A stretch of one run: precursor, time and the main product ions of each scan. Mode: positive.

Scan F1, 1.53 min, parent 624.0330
331.953	24
351.959	20
393.970	37
413.976	23
415.973	27
455.987	30
475.993	38
477.989	54
540.005	145
541.007	22
558.015	46
622.029	999
624.030	27

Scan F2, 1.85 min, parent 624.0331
393.970	43
413.975	27
415.971	26
455.985	38
475.992	35
477.988	65
540.005	155
558.016	56
622.029	999
624.030	28

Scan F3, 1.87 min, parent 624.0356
393.970	39
413.976	28
415.972	22
455.986	37
475.993	41
477.988	65
540.004	126
558.015	53
622.029	999
624.034	24

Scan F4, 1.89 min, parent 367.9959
145.017	239
158.998	175
163.026	450
181.036	158
182.050	137
189.045	456
207.055	445
233.070	861
251.079	225
268.858	146
277.094	766
320.165	169
321.121	999
321.165	139
321.254	148
322.123	320
341.239	137
366.316	144

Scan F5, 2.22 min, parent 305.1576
117.070	71
121.099	73
123.078	68
130.050	65
136.064	169
159.096	67
170.986	69
173.128	58
174.140	64
177.162	62
190.879	62
193.135	60
223.169	58
232.086	58
237.899	63
245.900	63
266.922	66
305.158	999

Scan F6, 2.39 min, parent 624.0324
331.954	21
393.968	31
415.972	25
455.987	30
475.994	31
477.990	66
540.005	126
541.008	23
558.017	48
622.029	999
624.032	26

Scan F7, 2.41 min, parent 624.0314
331.952	29
393.970	30
455.985	33
475.992	30
477.989	55
540.005	134
558.015	44
622.029	999
624.033	26

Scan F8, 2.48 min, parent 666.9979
136.062	106
199.013	56
213.993	63
242.062	52
455.995	60
477.987	60
493.118	54
520.116	58
540.018	159
548.039	56
558.010	61
583.442	57
591.415	56
598.688	55
614.181	89
621.513	63
622.026	999
623.028	229

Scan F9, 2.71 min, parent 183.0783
97.969	282
98.974	210
100.991	677
106.988	139
112.027	158
113.038	172
126.045	307
133.016	141
139.053	309
143.003	400
145.017	999
146.019	145
159.031	166
161.065	250
162.081	139
163.027	259
179.024	139
181.037	198

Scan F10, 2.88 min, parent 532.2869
153.108	163
155.079	240
157.133	228
158.092	221
170.049	233
171.077	181
173.127	296
175.120	454
192.076	237
226.123	165
229.130	276
246.157	192
250.104	170
287.142	190
336.156	328
340.191	176
490.271	192
532.291	999

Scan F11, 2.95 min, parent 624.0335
331.953	22
393.969	42
413.977	21
415.970	22
455.984	35
475.993	40
477.988	63
540.005	149
541.008	27
558.015	43
622.029	999
624.032	23

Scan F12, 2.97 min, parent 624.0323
331.953	23
393.971	38
413.974	29
415.974	21
455.987	29
475.991	37
477.989	55
540.005	154
541.008	20
558.015	52
622.029	999
624.032	28

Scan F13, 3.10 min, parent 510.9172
102.053	262
110.073	202
129.065	228
136.076	382
157.135	206
173.094	256
175.119	999
209.102	215
248.114	236
266.125	243
269.126	176
287.136	204
337.192	309
338.205	180
349.212	183
365.198	230
417.240	329
488.282	675

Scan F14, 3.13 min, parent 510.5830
110.072	526
116.072	160
119.051	156
136.075	999
137.075	210
157.133	253
173.095	208
175.118	386
181.106	266
209.104	303
266.124	387
269.123	251
304.159	224
337.195	292
365.193	192
408.236	191
417.243	352
488.280	317

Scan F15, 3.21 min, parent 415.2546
126.089	97
127.086	128
129.104	202
133.086	999
134.061	94
136.076	325
139.082	96
141.104	100
155.080	200
169.132	138
177.112	716
181.137	110
193.097	114
199.106	131
224.106	146
228.097	102
248.164	141
318.163	125

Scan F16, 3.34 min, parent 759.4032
141.102	409
169.096	434
186.118	158
240.137	183
268.166	597
269.169	339
311.168	309
311.204	301
339.202	999
340.203	274
350.169	909
382.242	316
410.240	807
411.240	217
421.206	170
492.249	169
507.282	163
759.403	454

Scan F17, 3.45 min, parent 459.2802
129.102	125
131.068	154
133.087	999
134.088	127
158.084	83
162.096	99
174.022	85
177.113	347
189.930	89
201.128	139
221.142	118
227.104	78
246.128	79
247.099	80
343.195	81
347.000	85
356.015	85
361.292	87

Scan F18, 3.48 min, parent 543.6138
127.048	484
129.102	572
173.058	322
183.114	328
185.090	333
201.120	415
213.087	531
226.155	999
227.156	383
233.067	383
246.180	413
251.080	222
284.123	586
286.137	390
303.109	339
355.199	245
472.330	269
497.226	835

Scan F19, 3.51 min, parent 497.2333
72.965	113
129.104	322
136.073	166
156.016	165
169.137	192
207.057	113
214.153	112
240.858	116
249.109	115
335.214	124
335.689	116
336.210	118
342.973	135
377.002	165
429.239	136
453.191	138
477.821	110
497.236	999

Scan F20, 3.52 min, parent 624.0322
331.953	27
393.968	45
413.976	25
415.973	28
455.987	32
475.992	41
477.988	54
540.006	148
558.017	58
622.029	999
624.031	23

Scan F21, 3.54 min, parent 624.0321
393.971	42
413.977	22
415.971	29
455.986	28
475.991	28
477.989	67
540.006	142
541.009	22
558.016	42
622.028	999
624.033	22

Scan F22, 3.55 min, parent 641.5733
110.071	182
115.085	169
127.088	179
129.102	999
155.079	175
183.149	179
198.124	366
199.108	500
216.135	592
217.137	232
226.119	448
227.102	298
256.164	256
269.124	254
287.201	167
297.193	558
315.204	616
316.207	191

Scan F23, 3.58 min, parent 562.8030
91.057	297
110.074	208
129.101	426
136.077	999
155.085	441
156.012	269
193.098	404
199.106	376
230.154	227
238.163	221
266.101	205
268.132	315
283.124	205
329.218	343
341.174	293
374.168	208
437.201	446
492.280	275

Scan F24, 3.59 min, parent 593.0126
115.084	32
120.080	44
129.100	61
136.077	40
155.080	29
212.110	41
213.086	39
226.123	32
230.149	32
240.124	34
279.127	50
307.003	999
308.004	162
308.998	411
310.001	46
311.001	29
352.196	31
372.175	32

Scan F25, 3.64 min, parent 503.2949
84.076	81
113.069	84
117.091	80
133.084	999
136.076	112
141.096	79
156.009	98
175.093	158
177.109	451
178.115	121
185.162	146
186.960	81
197.128	76
216.097	98
312.153	126
340.976	116
377.003	91
382.162	79

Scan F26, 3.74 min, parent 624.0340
393.971	43
413.976	29
415.971	25
455.986	40
475.992	42
477.989	63
540.006	145
558.017	49
622.029	999
624.032	28

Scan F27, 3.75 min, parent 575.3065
105.066	266
110.074	238
129.068	199
129.102	999
169.133	324
183.154	221
240.136	328
244.098	296
245.132	180
288.153	223
312.161	199
400.731	174
427.025	176
455.748	178
509.226	182
510.582	180
511.280	204
536.254	197

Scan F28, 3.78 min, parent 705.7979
102.053	143
120.081	193
129.103	999
171.112	135
185.130	105
187.070	115
199.109	104
207.111	148
209.093	105
212.146	102
213.087	163
215.140	100
226.118	214
230.150	115
240.133	163
244.131	229
530.189	114
569.256	253

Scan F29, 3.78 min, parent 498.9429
110.072	581
129.103	463
132.101	502
145.098	196
164.120	171
166.062	462
167.119	183
209.140	208
220.108	381
223.156	253
227.102	339
237.134	999
240.134	170
251.149	300
328.147	175
350.219	222
352.203	161
451.267	196

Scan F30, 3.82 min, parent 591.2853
110.071	999
145.062	247
167.079	405
203.143	282
209.103	267
209.136	312
212.102	588
237.131	326
238.119	430
283.141	282
284.121	306
290.156	294
308.171	902
309.171	353
351.203	284
397.203	249
407.237	328
414.233	278

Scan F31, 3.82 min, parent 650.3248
120.081	439
129.102	999
156.078	394
181.098	500
198.124	259
199.109	267
212.138	375
241.082	307
254.157	256
259.085	283
323.172	444
355.166	299
356.139	301
428.244	280
452.213	576
456.707	322
467.168	248
565.291	502

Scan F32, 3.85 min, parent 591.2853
110.072	999
129.101	448
132.102	430
157.017	250
203.139	234
209.141	288
212.103	745
237.132	239
238.120	250
239.124	261
264.182	257
308.176	450
351.196	301
407.237	295
467.183	659
468.199	329
522.269	220
538.217	268

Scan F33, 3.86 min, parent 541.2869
110.072	195
120.080	185
129.102	241
141.101	330
155.081	212
156.077	999
157.081	142
169.098	461
183.151	166
201.093	151
211.143	160
255.145	185
256.149	170
270.142	178
298.141	353
411.226	153
423.238	259
484.737	233

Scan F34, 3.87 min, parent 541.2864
110.071	303
120.081	192
129.102	225
141.100	239
142.106	179
156.078	999
169.099	440
170.103	168
173.091	224
199.107	185
211.143	167
249.121	202
255.148	321
270.140	177
298.139	166
423.234	483
445.211	190
484.747	251

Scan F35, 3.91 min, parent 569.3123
120.080	140
129.104	155
136.062	182
136.081	206
189.080	124
199.114	376
212.104	150
213.088	194
227.100	196
242.109	135
296.125	124
328.193	124
394.224	156
414.265	132
422.737	129
453.514	136
493.273	124
569.313	999

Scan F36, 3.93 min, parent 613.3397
120.084	16
129.102	107
136.057	20
136.078	21
155.084	28
189.085	21
199.109	41
212.104	19
226.123	19
227.104	28
230.155	16
318.139	17
325.196	18
339.197	22
388.197	19
565.288	24
611.337	17
613.339	999

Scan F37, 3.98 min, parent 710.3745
120.080	229
129.102	999
169.133	342
197.126	265
199.109	209
201.068	197
213.088	207
226.121	318
227.101	301
230.150	593
244.128	253
258.150	207
259.126	203
329.220	434
427.282	211
455.209	231
644.341	207
694.349	227

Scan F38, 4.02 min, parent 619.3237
289.943	61
309.950	58
329.960	75
331.952	129
351.960	149
373.959	88
391.975	60
393.970	292
413.976	109
415.974	163
455.988	231
457.984	83
475.995	253
477.988	424
478.982	63
540.005	999
541.006	85
558.018	374

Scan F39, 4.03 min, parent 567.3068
120.080	859
129.101	999
155.082	272
166.087	878
167.088	329
177.100	332
185.090	272
199.106	493
213.086	322
223.105	266
227.103	375
230.150	597
242.119	372
242.184	225
311.202	320
327.205	256
329.217	493
546.224	288

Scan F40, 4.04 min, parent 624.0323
393.971	37
413.975	22
415.972	25
455.986	27
475.992	28
477.989	54
540.005	122
541.012	23
558.015	44
622.030	999
624.031	30

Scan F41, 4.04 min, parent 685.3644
129.102	741
155.081	315
169.136	340
171.118	354
197.127	346
199.109	999
204.098	407
217.132	310
227.100	985
245.127	484
329.226	387
374.167	354
430.192	562
466.260	332
548.340	313
567.361	340
622.029	481
657.375	354

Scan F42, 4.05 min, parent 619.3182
269.939	66
289.943	62
290.927	62
291.937	50
292.921	66
331.954	124
333.949	50
351.959	92
393.970	211
413.975	139
415.974	140
455.986	245
457.979	53
475.993	248
477.988	428
540.005	999
541.007	69
558.019	307

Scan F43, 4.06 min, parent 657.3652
129.102	185
131.087	38
159.093	43
170.098	53
197.124	53
201.071	55
235.023	42
255.147	47
303.140	43
347.204	57
389.177	41
439.295	37
440.225	39
445.206	40
461.230	39
506.736	41
533.301	37
657.365	999

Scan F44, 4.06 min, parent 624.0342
351.961	22
393.970	41
413.977	25
415.972	26
455.988	37
475.993	44
477.990	54
540.004	163
558.018	44
622.029	999
624.032	32

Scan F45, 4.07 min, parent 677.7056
112.039	319
132.103	196
166.061	231
186.122	206
207.124	401
226.082	999
227.103	179
235.119	537
244.092	719
298.140	168
315.168	275
343.162	358
363.216	242
450.250	159
519.801	248
520.803	165
553.312	217
650.361	263

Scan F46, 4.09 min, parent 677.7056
110.071	232
112.039	347
166.061	253
186.125	190
207.125	373
226.081	999
235.119	830
244.093	609
266.159	295
284.124	133
315.167	375
327.213	204
343.160	264
363.213	230
519.801	385
520.303	140
553.306	173
650.357	225

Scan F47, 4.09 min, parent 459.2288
110.072	998
120.081	652
129.102	176
136.076	999
147.112	446
159.079	227
162.102	255
192.102	175
195.088	208
197.102	190
201.124	227
207.124	329
225.099	229
235.119	554
237.124	427
282.118	184
284.149	184
400.160	178

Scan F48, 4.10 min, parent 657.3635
120.079	168
129.102	152
159.117	146
169.099	154
169.136	128
171.073	136
181.102	190
228.092	143
244.141	168
259.086	146
284.080	137
316.919	136
350.147	157
361.162	130
463.213	127
546.291	146
632.004	133
657.362	999

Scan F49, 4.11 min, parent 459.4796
110.071	999
120.081	519
129.104	148
130.085	194
136.075	932
137.080	149
147.113	255
162.103	133
174.092	137
193.099	137
195.088	164
201.124	144
235.119	325
237.123	330
257.137	167
285.135	125
382.152	147
400.164	138

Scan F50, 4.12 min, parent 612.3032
110.071	439
120.082	188
129.103	276
136.078	154
155.084	141
166.059	146
187.110	199
198.085	168
211.145	999
212.154	141
235.117	256
237.123	550
238.128	165
265.120	176
310.214	195
397.243	218
398.249	129
496.305	135

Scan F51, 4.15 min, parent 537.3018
102.057	315
115.050	291
120.081	298
129.102	999
130.107	390
155.081	271
186.088	247
187.071	308
201.124	255
226.117	373
229.119	291
244.093	240
304.168	349
311.213	289
345.225	386
355.165	250
383.204	405
529.250	310

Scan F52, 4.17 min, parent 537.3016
129.102	999
130.105	331
155.082	644
157.133	303
187.071	884
199.106	724
209.098	315
217.135	400
226.120	841
227.103	612
242.183	868
245.133	422
304.163	642
311.204	515
355.162	416
383.195	323
401.216	297
430.196	390

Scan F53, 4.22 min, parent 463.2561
110.071	223
120.081	759
121.080	246
136.075	155
173.124	312
177.101	171
207.115	340
208.117	190
217.134	999
218.134	283
219.133	375
235.108	227
237.123	207
245.126	409
257.138	192
332.155	217
348.190	258
366.190	174

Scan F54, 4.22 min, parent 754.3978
120.087	383
129.102	999
136.077	362
155.084	250
169.133	252
191.121	288
223.115	269
227.101	473
230.147	254
237.126	275
295.170	231
298.143	273
318.146	374
323.163	238
378.197	564
383.191	229
492.278	635
601.322	225

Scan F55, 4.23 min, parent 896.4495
120.079	178
129.105	155
136.074	330
226.117	250
226.161	136
227.102	129
257.124	139
298.171	167
351.163	135
357.213	266
380.137	189
420.228	197
454.265	604
508.203	160
551.319	999
552.323	352
606.324	238
718.365	144

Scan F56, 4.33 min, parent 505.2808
120.081	999
121.085	233
129.102	873
132.100	169
136.075	386
155.082	178
163.039	194
199.107	228
207.116	162
226.121	495
227.105	322
230.153	182
260.091	170
276.170	166
348.164	167
370.162	166
427.190	167
456.249	169

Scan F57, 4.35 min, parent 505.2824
120.080	566
127.087	220
129.103	999
130.084	203
130.103	249
136.075	482
147.112	187
155.080	403
185.091	185
199.107	228
209.096	190
226.120	667
227.103	387
242.187	249
245.129	236
248.162	330
304.163	265
311.212	190

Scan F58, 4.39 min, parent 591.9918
110.076	240
129.102	999
136.076	455
165.054	369
166.092	249
182.081	664
193.095	326
199.109	313
226.119	453
227.102	657
239.102	410
240.105	267
242.186	363
304.166	279
355.167	263
371.242	247
389.250	313
548.364	294

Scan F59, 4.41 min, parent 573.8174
116.070	155
120.080	138
132.102	186
144.066	184
217.134	405
219.133	230
245.130	165
293.159	249
299.173	172
320.181	216
425.226	184
437.765	181
450.758	126
508.267	127
517.274	524
517.776	263
568.280	288
573.815	999

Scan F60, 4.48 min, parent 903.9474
129.103	173
136.075	143
209.093	178
313.158	137
357.205	440
358.210	127
359.184	184
380.147	272
454.267	364
455.270	182
523.208	128
537.311	122
551.318	999
552.319	518
553.332	133
606.321	170
624.297	151
895.689	119

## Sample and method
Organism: Homo sapiens
MS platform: maXis
Preparation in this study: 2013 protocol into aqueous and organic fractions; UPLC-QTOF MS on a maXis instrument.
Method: aqueous extract, maXis
Material: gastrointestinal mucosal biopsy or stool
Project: Human dataset
